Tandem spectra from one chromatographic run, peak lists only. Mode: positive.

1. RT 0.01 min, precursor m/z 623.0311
   mass/charge        rel_int
-----------------------------
      540.0071            100
      623.0316             91
      477.9888             40
      558.0182             30
      475.9938             26
      393.9698             22
      455.9873             21
      413.9757             18
      415.9729             14
      331.9514             13
      541.0087             12
      351.9588              9
      289.9405              7
      457.9829              5
      353.9568              5
      373.9674              5
      333.9475              5
      395.9628              5
      290.9268              5
      478.9864              5
      329.9575              5
      352.9462              4
      391.9717              4
      559.0248              4
      309.9517              4
      269.9362              4
      274.9333              4
      349.9649              3
      204.9739              3
      291.9399              3

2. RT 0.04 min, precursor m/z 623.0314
   mass/charge        rel_int
-----------------------------
      540.0070            100
      623.0317             94
      477.9892             43
      558.0175             34
      475.9933             25
      393.9684             23
      455.9866             20
      413.9784             17
      541.0090             15
      331.9515             14
      415.9706             12
      351.9591             10
      457.9810              9
      289.9452              8
      287.9468              7
      478.9901              6
      291.9401              5
      329.9550              5
      353.9580              5
      290.9275              5
      269.9370              5
      373.9611              5
      333.9495              4
      395.9671              4
      292.9240              4
      274.9324              4
      559.0204              3
      125.9911              3
      391.9741              3

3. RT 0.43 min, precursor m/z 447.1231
   mass/charge        rel_int
-----------------------------
      223.0711            100
      177.0643             37
      271.0926             32
      206.0707             18
      253.0765             15
      224.0775             14
      189.0800             13
      104.0650             10
      141.0199              9
      235.0735              9
      150.0549              8
      159.0264              8
       97.0221              7
      255.0704              7
       99.0056              7
      225.0819              6
      113.0280              6
      271.0540              5
      155.0825              5
      172.9504              5
      225.0520              5
      254.0674              5
      166.0463              5
      175.0666              5
      178.0644              5
      272.0943              5
      167.9984              5
      265.0703              4
      224.0286              4
      195.0696              4
      255.0215              4
      207.0771              4
      304.9850              4
      257.0590              4

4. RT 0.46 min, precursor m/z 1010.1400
   mass/charge        rel_int
-----------------------------
      389.1167            100
      213.0854             62
      195.0750             25
      390.1274             19
      255.0952             10
      371.1071              9
      214.0877              9
      390.0980              9
      353.0987              6
      165.0638              5
      141.0165              4
      237.0882              4
      391.1064              3
      159.0273              3
      237.0647              3

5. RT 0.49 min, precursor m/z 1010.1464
   mass/charge        rel_int
-----------------------------
      389.1181            100
      213.0861             39
      195.0766             18
      390.1229             16
      214.0889              7
      391.1192              5
      255.0953              4
      177.0645              4
      165.0657              4
      371.1085              4
      159.0306              3

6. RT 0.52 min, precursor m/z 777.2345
   mass/charge        rel_int
-----------------------------
      389.1180            100
      213.0849             92
      195.0770             35
      390.1236             15
      371.0970             13
      165.0668             11
      391.1133              9
      159.0280              8
      141.0224              6
      255.0967              6
      214.0892              6
      278.0892              5
      177.0692              5
      622.0020              5
      154.0546              5
      196.0870              5
      215.0936              5
      353.0734              4
      389.0113              4
      237.0869              4
      216.0971              3
      309.1096              3
      323.0531              3

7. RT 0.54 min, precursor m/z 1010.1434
   mass/charge        rel_int
-----------------------------
      389.1174            100
      213.0870             62
      195.0745             19
      390.1217             19
      165.0659              5
      371.1074              5
      214.0894              5
      159.0295              4
      353.0962              4
      255.0972              3
      177.0644              3

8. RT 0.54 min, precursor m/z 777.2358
   mass/charge        rel_int
-----------------------------
      389.1172            100
      213.0871             84
      195.0745             27
      390.1242             21
      159.0292             12
      141.0166              8
      214.0908              7
      353.0958              6
      177.0692              6
      371.1091              6
      371.0887              5
      165.0675              5
      391.1254              5
      196.0801              4
      237.0903              4
      390.0373              4
      219.0717              4
       97.0275              3
      255.1012              3
      323.0777              3

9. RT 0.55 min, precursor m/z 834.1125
   mass/charge        rel_int
-----------------------------
      622.0289            100
      623.0370             14
      213.0849             12
      195.0769             11
      165.0679              5
      540.0079              4

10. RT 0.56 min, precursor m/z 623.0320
   mass/charge        rel_int
-----------------------------
      540.0055            100
      623.0335             93
      477.9886             41
      558.0165             33
      393.9715             26
      475.9938             24
      455.9881             23
      413.9736             16
      415.9745             15
      541.0057             14
      331.9532             12
      351.9598             12
      457.9849              8
      289.9438              7
      353.9542              7
      290.9286              6
      559.0208              5
      329.9579              5
      478.9881              5
      269.9379              5
      349.9645              5
      311.9458              4
      333.9539              4
      287.9486              4
      274.9329              4
      373.9627              4
      291.9357              4
      395.9664              4
      204.9746              4
      309.9518              4
      416.9579              4
      125.9876              4
      391.9680              3

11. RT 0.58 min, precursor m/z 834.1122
   mass/charge        rel_int
-----------------------------
      622.0272            100
      195.0767             15
      623.0332             15
      165.0647              9
      213.0829              8
      540.0157              5
      624.0280              4

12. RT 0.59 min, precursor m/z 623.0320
   mass/charge        rel_int
-----------------------------
      540.0053            100
      623.0314             96
      477.9877             43
      558.0168             36
      393.9703             29
      475.9916             23
      455.9847             22
      413.9742             19
      415.9719             14
      541.0079             13
      331.9507             12
      351.9580             11
      289.9415              8
      457.9868              6
      333.9478              6
      269.9358              5
      291.9377              5
      395.9670              5
      290.9305              5
      478.9813              5
      373.9641              5
      287.9484              5
      329.9591              5
      125.9912              4
      391.9756              4
      274.9327              4
      353.9504              4
      204.9726              4
      309.9523              4
      352.9475              4
      559.0165              4
      349.9658              4
      411.9824              3
      245.9368              3
      311.9406              3

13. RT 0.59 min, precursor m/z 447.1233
   mass/charge        rel_int
-----------------------------
      223.0701            100
      177.0647             57
      271.0925             31
      253.0810             17
      178.0710             10
      207.0753              9
      189.0771              9
      224.0729              8
      235.0728              8
      131.0316              7
      141.0143              7
      206.0651              6
      179.0767              5
      272.0933              5
      113.0242              4
      165.0604              4
      225.0766              4
      159.0246              4

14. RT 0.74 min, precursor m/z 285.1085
   mass/charge        rel_int
-----------------------------
      191.0783            100
      237.0840             18
      192.0870             15
      117.0590             10
      183.0217              8
      221.0884              8
      191.0086              7
      193.0961              7
      125.0941              6
      118.0534              6
      191.1472              6
      107.0872              6
      145.0264              5
      154.9966              5
      248.0635              5
      126.0631              5
      152.0473              5

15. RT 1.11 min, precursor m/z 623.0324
   mass/charge        rel_int
-----------------------------
      540.0050            100
      623.0320             87
      477.9879             38
      558.0167             32
      475.9946             25
      393.9701             24
      455.9856             20
      415.9721             15
      413.9785             15
      331.9550             13
      541.0062             12
      351.9597              8
      289.9436              7
      478.9909              5
      457.9862              5
      287.9489              5
      353.9560              4
      559.0189              4
      269.9389              4
      333.9542              4
      329.9542              4
      311.9438              4
      395.9662              4
      291.9394              4
      373.9629              4
      352.9443              4
      247.9357              3
      125.9898              3
      290.9291              3

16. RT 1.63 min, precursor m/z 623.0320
   mass/charge        rel_int
-----------------------------
      623.0315            100
      540.0049             96
      477.9901             41
      558.0168             35
      393.9702             23
      475.9944             22
      455.9850             21
      413.9778             15
      415.9714             14
      541.0108             13
      331.9522             13
      351.9624              9
      289.9442              8
      269.9370              6
      457.9839              6
      353.9554              6
      478.9883              6
      373.9652              5
      395.9637              5
      333.9486              5
      291.9404              4
      125.9915              4
      352.9444              4
      290.9262              4
      287.9446              4
      559.0142              4
      311.9493              4
      329.9591              4
      416.9547              4
      248.9803              3

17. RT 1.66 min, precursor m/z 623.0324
   mass/charge        rel_int
-----------------------------
      540.0060            100
      623.0318             81
      477.9874             38
      558.0158             33
      393.9715             25
      475.9951             22
      455.9871             20
      413.9756             15
      415.9695             14
      331.9535             12
      541.0094             11
      351.9595              9
      457.9833              7
      289.9433              6
      478.9867              6
      353.9566              6
      287.9474              5
      269.9359              5
      395.9615              5
      333.9475              5
      290.9295              5
      373.9631              4
      291.9370              4
      125.9925              4
      311.9488              4
      329.9533              4
      371.9691              4
      559.0185              4
      411.9841              3
      391.9770              3
      274.9318              3
      352.9433              3
      204.9737              3
      247.9333              3

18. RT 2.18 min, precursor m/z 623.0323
   mass/charge        rel_int
-----------------------------
      540.0053            100
      623.0327             86
      477.9897             39
      558.0169             33
      475.9930             24
      455.9865             22
      393.9695             21
      415.9706             16
      413.9766             16
      331.9516             14
      541.0105             13
      351.9561              9
      457.9846              7
      289.9408              6
      478.9842              6
      290.9230              5
      353.9539              5
      373.9604              5
      291.9361              5
      287.9490              5
      269.9389              5
      559.0184              5
      395.9687              5
      329.9617              5
      352.9450              4
      204.9715              4
      245.9388              4
      391.9774              4
      125.9920              4
      311.9472              4
      274.9281              4
      411.9768              4
      349.9632              3
      416.9599              3
      333.9491              3

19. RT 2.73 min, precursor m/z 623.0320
   mass/charge        rel_int
-----------------------------
      540.0057            100
      623.0319             91
      477.9896             45
      558.0165             30
      393.9697             27
      475.9938             26
      455.9866             21
      415.9685             17
      413.9771             15
      331.9515             14
      541.0070             12
      351.9583             11
      289.9419              8
      373.9641              6
      457.9809              6
      290.9283              5
      287.9508              5
      329.9588              5
      353.9561              5
      269.9340              5
      291.9365              5
      125.9915              5
      411.9819              5
      395.9627              4
      333.9465              4
      352.9443              4
      478.9745              4
      391.9733              4
      478.9893              4
      476.9917              4
      349.9650              4
      245.9373              4
      371.9652              4
      559.0210              4
      292.9240              3

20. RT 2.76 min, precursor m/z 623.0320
   mass/charge        rel_int
-----------------------------
      540.0069            100
      623.0317             94
      477.9889             37
      558.0175             34
      475.9957             24
      393.9678             23
      455.9862             22
      413.9770             14
      415.9721             14
      331.9526             12
      541.0092             12
      351.9579             10
      289.9424              7
      559.0161              6
      353.9533              6
      125.9919              6
      290.9266              5
      395.9677              5
      478.9800              5
      457.9805              5
      539.8919              5
      287.9487              4
      329.9567              4
      291.9353              4
      373.9628              4
      269.9386              4
      333.9471              4
      349.9622              4
      416.9658              4
      352.9430              4
      354.9388              3
      204.9729              3
      248.9813              3
      311.9451              3

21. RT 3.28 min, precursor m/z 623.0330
   mass/charge        rel_int
-----------------------------
      540.0073            100
      623.0325             95
      477.9892             40
      558.0177             34
      475.9933             25
      393.9666             21
      455.9879             20
      415.9720             17
      413.9763             16
      331.9533             14
      541.0093             12
      351.9563              9
      289.9413              8
      457.9837              6
      287.9450              6
      478.9881              6
      353.9500              5
      291.9390              5
      125.9911              5
      373.9650              5
      333.9493              5
      290.9265              5
      395.9667              4
      329.9571              4
      411.9828              4
      559.0221              4
      352.9467              4
      391.9753              4
      269.9377              4
      245.9385              3
      274.9317              3

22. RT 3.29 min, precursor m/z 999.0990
   mass/charge        rel_int
-----------------------------
      305.0067            100
      274.9975             77
      307.0060             50
      276.9929             41
      323.0196             40
      325.0163             21
      306.0119             12
      241.0021              9
      275.9998              9
      309.0019              9
      308.0075              7
      278.9921              5
      276.9138              5
      159.0287              4
      324.0215              4
      288.9889              3

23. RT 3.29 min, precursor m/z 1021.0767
   mass/charge        rel_int
-----------------------------
      521.0328            100
      523.0294             80
      344.9996             77
      346.9976             65
      199.0222             29
      307.0078             21
      522.0411             20
      525.0280             16
      305.0120             15
      346.0041             12
      524.0280             12
      522.0024             10
      349.0001             10
      346.9308              9
      276.9967              8
      242.9897              8
      276.9620              8
      322.9935              8
      344.9163              7
      520.8916              7
      525.9808              7
      323.0185              7
      522.9397              7
      309.0064              7
      326.0361              7
      319.1266              7
      541.0282              6
      324.9998              6
      345.9667              6
      278.9721              6
      463.0048              6
      347.9916              6
      543.0451              6
      324.8982              6
      327.0202              5
      520.1755              5

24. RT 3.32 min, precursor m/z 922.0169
   mass/charge        rel_int
-----------------------------
      922.0165            100
      301.1184             14
      341.1053              4
      789.9922              4
      677.9804              3
      255.1155              2
      302.1188              2
      283.1071              2
      323.0997              2
      342.0928              1
      601.2416              1
      273.1138              1
      677.9185              1
      507.1617              1
      302.0684              1
      790.9974              1
      502.1857              1
      746.0978              1
      377.1328              1
      419.0807              1
      789.1134              1

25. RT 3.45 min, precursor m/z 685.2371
   mass/charge        rel_int
-----------------------------
      509.2058            100
      685.2302             45
      510.2054             42
      297.1140             18
      622.0388             16
      510.1393             13
      621.9937             13
      255.1037             11
      256.1106             10
      509.1306              9
      345.0795              8
      267.1156              8
      473.1664              7
      682.2509              7
      301.1171              7
      682.1917              7
      509.0660              6
      375.0815              6
      623.0106              6
      491.1996              5
      286.1167              5
      461.1638              5
      363.1037              5
      295.1193              5
      461.1961              5
      664.2570              5
      287.1444              5
      472.9992              5
      168.0722              4
      214.0425              4
      319.1323              4
      298.1307              4
      358.0870              4
      491.0851              4
      358.1589              4
      221.0784              4

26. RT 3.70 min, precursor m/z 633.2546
   mass/charge        rel_int
-----------------------------
      255.1122            100
      301.1163             75
      283.1059             27
      256.1153             15
      302.1213             13
      241.0972             12
      257.1248              5
      242.0998              4
      284.1087              3
      227.1166              3

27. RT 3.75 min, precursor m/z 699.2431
   mass/charge        rel_int
-----------------------------
      523.2223            100
      699.2498             43
      524.2236             29
      311.1252             21
      505.2157             10
      518.1938              8
      255.1128              7
      523.1306              7
      195.0874              7
      236.0618              7
      506.2191              7
      303.0854              6
      487.1681              6
      269.1324              6
      385.1344              6
      165.0698              6
      150.0653              6
      208.1487              6
      257.1301              6
      440.6518              6
      281.0393              5
      589.1438              5
      523.0789              5
      658.2415              5
      130.0512              5
      304.2097              5
      622.0363              5
      625.1593              5

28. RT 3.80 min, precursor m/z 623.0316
   mass/charge        rel_int
-----------------------------
      540.0074            100
      623.0312             94
      477.9897             38
      558.0162             33
      475.9953             23
      393.9721             22
      455.9875             21
      541.0048             13
      413.9769             13
      415.9741             13
      331.9524             11
      351.9589              9
      457.9818              7
      289.9438              7
      353.9567              6
      287.9460              5
      269.9353              5
      395.9655              5
      559.0192              5
      125.9929              5
      333.9497              4
      478.9843              4
      373.9531              4
      290.9270              4
      416.9607              4
      329.9576              4
      245.9384              4
      292.9252              3
      274.9311              3
      391.9702              3
      291.9394              3
      394.9720              3
      349.9604              3

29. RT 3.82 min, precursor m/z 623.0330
   mass/charge        rel_int
-----------------------------
      623.0317            100
      540.0059             96
      477.9885             41
      558.0198             35
      475.9925             26
      393.9664             22
      455.9856             18
      415.9730             16
      413.9756             16
      541.0139             15
      331.9528             12
      351.9613              9
      289.9420              7
      457.9850              7
      395.9680              6
      333.9466              5
      559.0225              5
      287.9471              5
      329.9571              5
      353.9528              5
      478.9867              5
      125.9917              4
      391.9764              4
      269.9312              4
      414.9672              4
      291.9398              4
      416.9600              4
      290.9278              4
      373.9642              4
      476.9959              4
      352.9411              4
      247.9348              3
      309.9524              3
      602.0261              3

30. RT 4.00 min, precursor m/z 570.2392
   mass/charge        rel_int
-----------------------------
      570.2422            100
      552.2215             20
      534.2132             11
      411.2552              7
      552.1263              7
      482.2329              7
      518.2026              6
      429.2520              6
      553.2198              5
      536.2561              5
      536.2058              5
      510.2222              5
      430.2671              5
      518.1732              4
      283.1109              4
      555.2561              4
      501.2155              4
      500.2069              4
      284.0933              4
      291.1190              4
      303.1116              4
      166.1243              4
      498.1800              4
      501.0738              4
      551.2070              4
      242.0118              4
      308.9987              4
      516.2148              3
      538.2327              3
      186.0502              3
      233.1336              3
      405.9946              3
      102.0576              3
      286.1566              3
      414.2000              3
      499.2032              3

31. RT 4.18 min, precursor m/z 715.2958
   mass/charge        rel_int
-----------------------------
      337.1135            100
      338.1199             24
      369.1420             22
      369.0835              6
      370.1435              4

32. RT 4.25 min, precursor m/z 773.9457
   mass/charge        rel_int
-----------------------------
      462.2650            100
      480.2760             55
      463.2686             29
      498.2860             28
      481.2789             17
      337.2509             17
      516.2971             10
      464.2667              8
      499.2920              8
      482.2781              5
      338.2538              4
      517.3014              3

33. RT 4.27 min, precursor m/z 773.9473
   mass/charge        rel_int
-----------------------------
      462.2655            100
      480.2761             65
      463.2697             31
      498.2877             27
      337.2516             22
      481.2793             17
      516.2982             13
      464.2651              9
      499.2888              9
      482.2791              6
      338.2560              5
      517.3004              4
      208.0637              4
      319.2429              4

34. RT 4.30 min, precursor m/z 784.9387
   mass/charge        rel_int
-----------------------------
      538.2798            100
      462.2647             94
      539.2836             30
      463.2658             28
      516.2980             28
      337.2517             24
      480.2779             23
      498.2901             22
      208.0634             22
      520.2720             21
      464.2688             10
      413.2649              9
      502.2582              8
      517.3017              8
      481.2884              7
      540.2771              7
      499.2952              6
      538.1695              5
      521.2663              5
      431.2827              4
      503.2597              4
      338.2575              4
      518.3024              4
      148.0025              3

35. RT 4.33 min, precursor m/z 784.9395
   mass/charge        rel_int
-----------------------------
      538.2811            100
      462.2652             99
      520.2699             31
      539.2867             29
      480.2766             29
      463.2697             28
      516.2991             26
      337.2547             12
      502.2618             11
      208.0628             11
      464.2632             10
      517.3039             10
      481.2764             10
      498.2854              9
      521.2734              9
      540.2759              8
      184.0728              8
      462.1704              5
      499.2899              5
      484.2534              4
      520.1907              4
      482.2751              4
      338.2502              4
      538.1498              4
      500.2875              3
      148.0082              3
      503.2607              3
      541.2739              3

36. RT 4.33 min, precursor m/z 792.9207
   mass/charge        rel_int
-----------------------------
      462.2655            100
      463.2722             35
      480.2779             32
      538.2845             26
      516.2991             17
      560.2631             17
      500.2077             13
      520.2747             12
      337.2448             12
      498.2925             12
      464.2709             10
      481.2788              9
      538.2347              9
      517.3021              8
      208.0626              7
      502.2559              5
      539.2357              5
      462.1589              4
      482.2759              4
      561.2621              4
      501.2207              4
      518.2244              4
      554.2565              4
      560.1933              4
      338.2556              4
      499.2975              4
      539.2783              4
      464.2273              3
      465.2666              3
      484.2551              3

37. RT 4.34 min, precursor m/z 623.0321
   mass/charge        rel_int
-----------------------------
      540.0059            100
      623.0325             93
      477.9901             42
      558.0191             37
      393.9713             25
      475.9945             25
      455.9879             23
      413.9767             16
      415.9711             15
      331.9533             13
      541.0105             12
      289.9427              9
      351.9589              8
      457.9854              7
      395.9663              7
      353.9553              6
      290.9266              5
      125.9911              5
      269.9373              5
      373.9655              5
      291.9402              5
      333.9489              5
      287.9465              5
      391.9765              4
      559.0211              4
      309.9530              4
      247.9308              4
      478.9861              4
      352.9431              4
      456.9907              3
      311.9488              3
      292.9256              3

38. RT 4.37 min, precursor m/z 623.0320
   mass/charge        rel_int
-----------------------------
      540.0063            100
      623.0320             87
      477.9889             38
      558.0173             33
      475.9931             21
      393.9697             21
      455.9879             20
      413.9752             15
      331.9522             14
      415.9728             12
      541.0075             11
      351.9584             11
      289.9435              6
      373.9668              6
      457.9833              5
      287.9467              5
      478.9819              5
      329.9585              5
      353.9543              5
      395.9661              4
      391.9745              4
      290.9243              4
      559.0179              4
      269.9391              4
      291.9396              4
      354.9421              4
      352.9470              4
      267.9406              3
      309.9490              3
      311.9466              3

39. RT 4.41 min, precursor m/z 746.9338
   mass/charge        rel_int
-----------------------------
      480.2787            100
      498.2905             31
      481.2772             29
      462.2687             18
      126.0164             17
      337.2423             15
      355.2596             13
      554.2509             11
      482.2636              8
      463.2633              8
      499.2945              5
      462.1915              5
      184.0752              5
      356.2577              4
      483.3100              4
      480.1620              4
      355.2179              4
      481.1109              4
      603.5302              4
      542.2503              3
      480.8629              3
      536.2366              3

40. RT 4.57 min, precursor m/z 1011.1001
   mass/charge        rel_int
-----------------------------
      464.2811            100
      522.2852             89
      482.2907             43
      465.2853             32
      523.2855             31
      500.3028             17
      483.2948             14
      524.2869             11
      504.2767             10
      999.6019              9
      466.2837              8
     1000.6124              6
      484.2948              6
      501.3040              4
     1001.6134              3

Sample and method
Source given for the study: animalia
Acquired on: maXis
Preparation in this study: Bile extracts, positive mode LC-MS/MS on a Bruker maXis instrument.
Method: positive mode LC-MS/MS, maXis
Material: bile
Study: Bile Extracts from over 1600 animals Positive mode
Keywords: Bile Acids, Animals, Bile Salts
